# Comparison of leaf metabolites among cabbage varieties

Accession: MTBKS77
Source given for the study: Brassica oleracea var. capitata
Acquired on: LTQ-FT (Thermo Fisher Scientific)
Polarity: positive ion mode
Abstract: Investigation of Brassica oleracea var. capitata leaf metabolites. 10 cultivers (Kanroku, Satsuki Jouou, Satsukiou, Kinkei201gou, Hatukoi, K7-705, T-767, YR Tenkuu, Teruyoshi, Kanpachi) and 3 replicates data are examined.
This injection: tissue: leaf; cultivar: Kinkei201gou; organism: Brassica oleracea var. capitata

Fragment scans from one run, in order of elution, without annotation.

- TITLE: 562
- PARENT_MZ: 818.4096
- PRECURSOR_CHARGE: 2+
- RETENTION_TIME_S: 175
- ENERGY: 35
472.3263	6
571.2248	6
642.3565	5
665.7834	13
666.4106	8
680.0087	44
722.1504	6
722.8209	10
727.7098	6
736.5204	70
744.6369	11
778.0051	50
786.5760	100
795.7599	5
800.6581	14
801.5041	11
808.3890	6
809.5322	4
994.4418	11
995.5095	5
1065.4561	16
1066.3926	5
1164.4871	34
1165.4811	14
1221.5984	15
1222.5925	5
1358.5613	9
1359.5753	4
$$$$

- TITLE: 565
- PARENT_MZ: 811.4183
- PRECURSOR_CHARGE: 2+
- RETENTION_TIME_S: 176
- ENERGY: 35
666.1577	13
680.1003	46
680.9101	7
722.4607	6
723.1091	6
727.7542	5
736.5969	100
737.3919	15
787.8708	11
788.6208	12
793.2127	6
794.0408	4
801.7908	5
1065.5339	7
1066.5653	5
1164.4937	16
1165.5746	11
1221.6271	5
1222.5796	5
$$$$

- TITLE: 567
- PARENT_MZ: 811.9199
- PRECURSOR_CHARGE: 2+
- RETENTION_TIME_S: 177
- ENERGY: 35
666.5311	11
680.2299	44
680.9059	12
681.5079	7
722.8468	9
728.2131	5
736.8367	100
737.5711	29
788.3605	16
789.0648	10
793.6459	9
802.1866	7
1065.5712	4
1066.5464	6
1164.5990	8
1165.5881	15
1166.5750	6
1222.5874	8
$$$$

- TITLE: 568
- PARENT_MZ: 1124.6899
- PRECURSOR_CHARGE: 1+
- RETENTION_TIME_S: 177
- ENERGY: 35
994.6516	7
995.6506	7
1065.7334	86
1066.6272	100
1105.6213	20
1106.6294	26
$$$$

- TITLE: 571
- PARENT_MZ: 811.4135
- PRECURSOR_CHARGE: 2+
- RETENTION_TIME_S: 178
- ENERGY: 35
308.1895	5
666.1148	18
680.1448	79
680.9639	14
722.7080	19
723.4384	6
727.6905	7
736.4637	82
737.0799	100
787.7930	11
788.5714	25
793.3134	10
794.1162	10
801.8903	7
995.4570	5
1065.5405	8
1066.5470	9
1164.5096	18
1165.5476	21
1166.5609	7
1221.5491	8
1222.6357	12
$$$$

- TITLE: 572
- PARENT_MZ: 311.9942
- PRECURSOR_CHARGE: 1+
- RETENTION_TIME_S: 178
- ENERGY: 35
177.0652	6
203.9776	19
206.0656	8
210.0484	4
211.0681	6
245.9819	60
247.0032	11
248.0452	29
269.9562	48
283.9509	100
$$$$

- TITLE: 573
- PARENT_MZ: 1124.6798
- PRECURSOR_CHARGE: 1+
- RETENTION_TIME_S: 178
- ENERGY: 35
995.6917	6
1038.7255	4
1065.7339	58
1066.6492	100
1105.6499	11
1106.7115	28
$$$$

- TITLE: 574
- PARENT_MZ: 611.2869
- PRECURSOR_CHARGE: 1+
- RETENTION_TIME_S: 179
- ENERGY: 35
195.1084	13
196.2271	5
236.2151	6
237.1584	4
365.2655	6
366.2406	11
368.2249	5
369.2402	9
397.2578	38
398.2654	86
399.2299	16
436.2087	6
437.1838	11
448.2184	41
449.2650	100
450.3159	19
578.2612	29
579.3033	8
593.2477	5
$$$$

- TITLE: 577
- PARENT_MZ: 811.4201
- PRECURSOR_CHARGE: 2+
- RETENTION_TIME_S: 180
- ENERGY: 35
666.4377	18
680.2622	66
680.9592	21
722.8531	13
723.5458	5
728.5805	9
736.7755	100
737.4423	39
788.3469	25
789.0801	9
793.5033	8
995.5339	4
1065.4482	5
1066.5626	11
1164.6180	8
1165.5061	25
1166.2665	5
1222.6730	10
$$$$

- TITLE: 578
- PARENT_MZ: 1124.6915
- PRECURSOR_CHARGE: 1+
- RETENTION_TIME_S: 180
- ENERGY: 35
994.5770	7
995.5945	6
1038.6384	4
1065.7231	87
1066.6218	100
1105.6436	20
1106.6005	24
$$$$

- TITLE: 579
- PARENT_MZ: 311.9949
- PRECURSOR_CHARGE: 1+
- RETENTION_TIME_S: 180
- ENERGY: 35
177.0310	7
204.0115	23
206.0117	10
210.0824	7
211.1371	7
246.0520	64
247.0290	14
248.0551	35
249.0765	4
269.9059	61
283.1510	14
283.9969	100
$$$$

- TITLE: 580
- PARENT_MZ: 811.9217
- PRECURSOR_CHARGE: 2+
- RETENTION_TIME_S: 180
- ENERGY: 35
666.3771	10
680.2138	29
680.9930	20
722.7455	7
723.5576	6
728.0517	6
736.9802	100
738.0662	13
788.5808	19
793.6195	6
802.1878	5
1066.3806	5
1164.5396	7
1165.5494	14
1166.5825	7
1222.6853	6
$$$$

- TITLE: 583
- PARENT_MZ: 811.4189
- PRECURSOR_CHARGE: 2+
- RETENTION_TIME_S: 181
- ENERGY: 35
666.1367	13
680.1829	49
681.0150	12
722.7913	18
736.7148	100
737.4709	24
788.2009	22
793.4592	7
794.3348	6
1065.5833	10
1066.5342	6
1164.4996	9
1165.5537	14
1166.6705	4
1222.5757	6
$$$$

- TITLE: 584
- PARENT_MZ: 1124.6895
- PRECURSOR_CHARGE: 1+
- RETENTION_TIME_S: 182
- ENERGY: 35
995.5631	6
1065.6497	48
1066.6318	100
1105.6240	12
1106.6389	25
$$$$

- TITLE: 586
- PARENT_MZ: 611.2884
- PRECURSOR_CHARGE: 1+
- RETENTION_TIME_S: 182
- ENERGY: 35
195.0536	14
196.1210	6
236.1360	5
365.1896	4
366.2722	12
367.3765	5
368.2716	6
369.2025	8
397.2398	41
398.2296	77
399.3316	22
436.2191	7
437.2388	12
448.2431	46
449.2185	100
450.3060	25
578.2614	27
579.2470	13
593.3841	5
$$$$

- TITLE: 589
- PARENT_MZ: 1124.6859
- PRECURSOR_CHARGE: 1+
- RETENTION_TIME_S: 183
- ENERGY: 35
994.5740	8
995.6978	7
1038.6350	4
1065.6501	86
1066.6509	100
1105.6724	20
1106.6699	27
$$$$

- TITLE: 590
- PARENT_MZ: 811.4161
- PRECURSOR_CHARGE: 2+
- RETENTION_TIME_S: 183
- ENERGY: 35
666.1213	13
679.8363	24
680.4970	29
722.6781	12
736.6210	100
737.5048	19
788.1867	19
793.7913	7
801.6660	6
994.4585	4
1065.4905	8
1164.5222	15
1165.5796	11
1221.6440	6
1222.5793	5
$$$$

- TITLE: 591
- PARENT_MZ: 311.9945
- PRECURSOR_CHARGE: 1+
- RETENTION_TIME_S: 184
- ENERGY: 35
177.0060	4
203.9678	20
205.9996	9
210.0950	6
211.1781	7
246.0437	53
247.0975	10
248.0698	27
249.1425	6
269.9339	49
283.9556	100
$$$$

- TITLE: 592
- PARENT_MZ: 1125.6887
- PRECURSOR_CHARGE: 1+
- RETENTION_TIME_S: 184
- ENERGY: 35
995.6663	7
996.6106	7
1039.6366	4
1065.9536	9
1066.6643	63
1067.6443	100
1106.6514	14
1107.7029	24
$$$$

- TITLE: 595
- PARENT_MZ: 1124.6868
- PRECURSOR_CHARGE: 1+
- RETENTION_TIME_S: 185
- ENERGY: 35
994.5920	5
995.6707	6
1065.6179	60
1066.6110	100
1105.6833	12
1106.7844	27
$$$$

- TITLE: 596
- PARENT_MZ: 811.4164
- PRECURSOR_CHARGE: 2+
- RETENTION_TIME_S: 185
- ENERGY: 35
666.1757	11
666.9982	4
679.8350	22
680.5230	42
723.1042	13
727.7510	6
736.6526	100
737.4844	27
788.1876	16
789.0020	6
793.2630	7
794.0913	6
801.8929	6
994.4014	4
1065.5305	6
1066.5493	6
1164.5802	14
1165.5553	12
1166.6874	5
1221.5076	5
1222.5920	8
$$$$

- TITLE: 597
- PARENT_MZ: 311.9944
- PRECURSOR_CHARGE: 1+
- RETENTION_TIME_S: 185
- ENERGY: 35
176.9879	6
203.9411	22
206.1164	10
210.0171	6
211.1208	6
246.0458	51
247.1618	17
248.1099	30
249.1172	4
269.9587	56
283.1072	14
284.0269	100
$$$$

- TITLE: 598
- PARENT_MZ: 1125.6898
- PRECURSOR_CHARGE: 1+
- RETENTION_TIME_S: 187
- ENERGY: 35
995.5950	5
996.6324	6
1039.6006	5
1065.7418	7
1066.6761	67
1067.6270	100
1106.5945	16
1107.6439	29
$$$$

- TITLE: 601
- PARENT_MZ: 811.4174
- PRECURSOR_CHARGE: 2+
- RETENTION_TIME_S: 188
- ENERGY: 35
666.1900	13
680.0741	47
681.0312	7
722.5717	14
736.6255	100
737.4769	22
788.1475	19
793.1240	5
801.6743	5
1065.4851	5
1066.5458	6
1164.5868	17
1165.5288	12
1166.5552	5
1221.6196	5
1222.5912	5
$$$$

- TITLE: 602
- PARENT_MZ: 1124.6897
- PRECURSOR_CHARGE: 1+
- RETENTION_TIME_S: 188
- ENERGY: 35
994.5588	7
995.5784	6
1065.6780	83
1066.6338	100
1105.6160	20
1106.6040	25
$$$$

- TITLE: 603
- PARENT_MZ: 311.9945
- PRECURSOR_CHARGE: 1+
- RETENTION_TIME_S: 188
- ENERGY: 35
176.9612	7
204.0447	19
206.1023	8
210.1469	5
211.1310	5
246.0738	51
247.0779	13
248.0553	34
249.0231	4
269.9729	58
283.1712	11
284.0019	100
$$$$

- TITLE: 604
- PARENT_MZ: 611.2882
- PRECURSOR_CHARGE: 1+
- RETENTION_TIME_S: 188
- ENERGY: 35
195.1443	14
196.1413	8
236.1669	5
365.2655	5
366.2399	13
367.3469	5
368.2581	8
369.2734	10
397.2170	41
398.2020	88
399.2111	30
436.2372	8
437.2088	18
438.3016	7
448.2536	41
449.2577	100
450.2219	38
578.2991	25
579.2675	13
593.3149	5
$$$$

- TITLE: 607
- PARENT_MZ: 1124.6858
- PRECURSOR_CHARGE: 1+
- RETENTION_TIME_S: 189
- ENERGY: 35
995.6584	8
1065.6456	32
1066.6360	100
1105.7578	10
1106.6614	25
$$$$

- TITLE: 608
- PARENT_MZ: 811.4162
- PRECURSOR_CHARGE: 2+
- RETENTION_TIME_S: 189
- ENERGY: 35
666.4760	12
679.9362	21
680.5474	59
722.8510	12
728.0914	9
736.7225	100
737.4926	44
788.3196	18
789.0845	9
793.5408	16
794.4705	4
802.2052	9
1065.4100	5
1066.4961	10
1164.6077	14
1165.5857	22
1166.5908	8
1221.5657	5
1222.6458	12
$$$$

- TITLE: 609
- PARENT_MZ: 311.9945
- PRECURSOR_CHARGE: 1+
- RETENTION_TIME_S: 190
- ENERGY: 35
176.9408	8
179.0498	4
203.9406	22
206.0997	9
210.1073	5
211.1555	6
245.1942	5
246.0746	65
247.0342	16
248.0222	32
269.8374	67
283.1252	14
283.9974	100
$$$$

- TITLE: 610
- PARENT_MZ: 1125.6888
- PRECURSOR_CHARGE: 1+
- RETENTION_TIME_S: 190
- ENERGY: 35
995.6101	8
996.5901	4
1066.0696	17
1066.7202	100
1067.6445	61
1096.5919	4
1106.6356	27
1107.6445	17
$$$$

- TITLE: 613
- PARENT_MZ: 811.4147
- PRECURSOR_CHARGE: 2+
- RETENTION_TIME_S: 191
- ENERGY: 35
666.1030	8
680.1285	47
680.9861	12
722.6564	13
723.4902	5
727.7848	5
736.6462	100
737.4713	21
788.1949	16
788.9601	6
793.3591	5
794.1240	5
802.1011	5
1065.5107	5
1066.4999	5
1164.5770	14
1165.5670	14
1166.6692	6
1221.5879	4
1222.5802	5
$$$$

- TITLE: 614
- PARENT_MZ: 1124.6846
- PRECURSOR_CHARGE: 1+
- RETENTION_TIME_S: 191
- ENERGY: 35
994.4376	5
995.6360	8
1038.6165	5
1065.6364	56
1066.6149	100
1105.6575	13
1106.6340	28
$$$$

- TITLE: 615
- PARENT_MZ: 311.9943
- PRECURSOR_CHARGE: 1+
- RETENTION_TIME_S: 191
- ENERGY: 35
176.9504	6
203.9994	19
206.1211	9
210.0825	5
211.0812	6
245.2103	8
246.0792	57
247.0754	18
248.0545	32
269.0927	9
269.9673	44
283.0168	20
284.0116	100
$$$$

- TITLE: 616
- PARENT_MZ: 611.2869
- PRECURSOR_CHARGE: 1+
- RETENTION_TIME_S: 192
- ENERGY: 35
195.0845	13
196.1145	6
236.1488	5
365.2252	5
366.2768	12
368.2808	6
369.2531	9
397.2136	40
398.2540	86
399.2594	16
436.2502	8
437.1840	14
448.2493	43
449.2450	100
450.2905	21
578.2297	26
579.3719	7
593.2888	5
$$$$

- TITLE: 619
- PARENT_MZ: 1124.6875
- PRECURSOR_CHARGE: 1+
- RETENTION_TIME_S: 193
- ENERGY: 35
994.5647	4
995.5732	7
1065.6415	57
1066.6097	100
1105.6500	11
1106.6661	25
$$$$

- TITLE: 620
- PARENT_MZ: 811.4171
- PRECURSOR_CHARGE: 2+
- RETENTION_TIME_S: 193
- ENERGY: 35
666.1868	12
667.0403	4
680.2045	51
680.9612	12
722.7255	11
723.5185	9
728.0671	7
736.2861	28
736.9664	100
737.9278	6
788.1956	15
789.1168	8
793.1683	6
794.1587	5
802.0209	5
1065.5525	4
1066.5349	6
1164.5670	12
1165.5679	18
1166.6202	5
1221.5797	4
1222.5608	7
$$$$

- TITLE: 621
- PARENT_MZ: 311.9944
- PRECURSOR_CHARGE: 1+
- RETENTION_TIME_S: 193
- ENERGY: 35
177.1329	5
204.0596	23
206.0596	9
210.1941	5
211.1958	7
245.2481	5
246.1088	56
247.1077	15
248.0552	25
248.9836	5
269.9106	59
283.2793	15
284.0331	100
$$$$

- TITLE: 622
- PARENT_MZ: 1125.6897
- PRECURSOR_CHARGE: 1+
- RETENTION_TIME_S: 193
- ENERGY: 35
995.5394	5
996.5869	8
1039.6134	5
1066.0537	14
1066.8276	72
1067.6760	100
1097.7549	5
1106.6492	14
1107.6337	29
$$$$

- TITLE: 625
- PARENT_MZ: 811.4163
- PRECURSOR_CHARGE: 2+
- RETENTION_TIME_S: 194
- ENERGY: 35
666.0602	11
680.1497	53
680.9728	13
722.7158	13
727.8087	4
736.6705	100
737.4784	28
788.2526	17
789.0234	5
793.6891	11
801.6790	5
1065.4829	8
1066.5460	5
1164.5172	10
1165.5942	15
1166.6404	6
1221.6470	5
1222.6608	5
$$$$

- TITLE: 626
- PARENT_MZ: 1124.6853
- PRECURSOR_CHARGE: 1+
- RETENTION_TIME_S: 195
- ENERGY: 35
994.5680	4
995.5774	6
1065.6576	55
1066.6309	100
1105.7246	13
1106.6713	25
$$$$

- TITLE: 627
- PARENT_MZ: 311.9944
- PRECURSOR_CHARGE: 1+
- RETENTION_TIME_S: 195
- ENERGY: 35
176.9536	5
203.9271	19
205.9747	11
210.0692	5
211.0802	5
246.0700	59
247.1760	13
248.0907	30
249.1526	5
269.9272	63
283.0024	10
284.0168	100
$$$$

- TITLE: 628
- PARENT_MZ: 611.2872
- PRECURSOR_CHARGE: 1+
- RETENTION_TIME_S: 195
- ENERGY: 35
195.1575	16
196.2103	7
236.1822	6
237.1962	4
365.2613	6
366.2510	11
367.2457	4
368.2161	5
369.1885	9
397.3509	47
398.2939	95
399.2625	18
436.3063	8
437.1790	12
448.2857	49
449.2015	100
450.1783	25
578.2451	28
579.2708	9
593.2468	5
$$$$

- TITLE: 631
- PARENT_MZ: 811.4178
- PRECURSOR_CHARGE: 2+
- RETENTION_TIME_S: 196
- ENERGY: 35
666.0955	15
679.7803	22
680.5018	40
722.6481	11
727.6345	6
736.6462	100
737.4957	23
788.0753	19
793.6185	10
801.8503	7
994.4936	4
1065.4929	6
1066.5641	5
1164.5742	16
1165.5504	13
1221.6089	8
1222.5609	5
$$$$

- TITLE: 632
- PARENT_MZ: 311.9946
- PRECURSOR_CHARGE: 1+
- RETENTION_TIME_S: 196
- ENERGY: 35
177.0868	6
203.9417	16
206.1063	8
210.0938	5
211.0811	7
245.2639	4
246.0384	54
247.1617	15
248.0493	29
249.0784	5
269.8586	51
283.9260	100
$$$$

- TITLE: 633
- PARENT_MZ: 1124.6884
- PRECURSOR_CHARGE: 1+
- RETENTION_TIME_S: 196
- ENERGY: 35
994.6042	8
995.6195	8
1038.6981	4
1065.7001	99
1066.6196	100
1105.6382	22
1106.5981	27
$$$$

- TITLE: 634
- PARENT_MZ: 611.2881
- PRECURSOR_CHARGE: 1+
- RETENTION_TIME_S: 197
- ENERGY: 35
195.1487	14
196.1127	5
236.2116	6
365.2614	6
366.2175	13
368.2318	6
369.2291	10
397.2988	42
398.2930	97
399.3469	15
436.2911	8
437.2214	13
448.1956	43
449.2091	100
450.2187	21
578.2481	29
579.2529	9
593.2225	5
$$$$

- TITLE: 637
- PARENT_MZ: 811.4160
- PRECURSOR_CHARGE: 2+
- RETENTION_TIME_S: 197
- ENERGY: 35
666.1110	11
679.7650	20
680.4356	36
722.7234	10
736.6728	100
737.5178	17
788.2021	16
793.7028	6
801.7167	5
1065.5533	6
1066.5061	5
1164.5542	13
1165.5520	13
1166.5404	4
1221.5349	5
1222.6107	4
$$$$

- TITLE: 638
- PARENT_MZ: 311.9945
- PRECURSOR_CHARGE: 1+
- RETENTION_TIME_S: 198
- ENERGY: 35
177.0647	5
203.9389	21
205.9586	10
210.1390	6
211.0878	7
245.2353	6
246.0859	63
247.0749	16
248.0484	32
249.0331	4
269.9032	58
283.1301	17
283.9875	100
$$$$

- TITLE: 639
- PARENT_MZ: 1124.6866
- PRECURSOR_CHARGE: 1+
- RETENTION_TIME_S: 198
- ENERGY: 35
994.5980	7
995.6080	7
1065.6880	100
1066.6342	98
1105.6470	23
1106.6732	23
$$$$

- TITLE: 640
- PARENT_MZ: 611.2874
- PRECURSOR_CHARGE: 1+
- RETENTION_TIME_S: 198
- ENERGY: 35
195.0837	13
196.2126	5
236.2335	5
365.2406	6
366.2111	14
368.2167	6
369.2069	9
397.2376	41
398.2287	99
399.2996	17
436.2349	7
437.2026	13
448.2684	46
449.2629	100
450.2436	17
578.2229	31
579.2602	7
593.2296	5
$$$$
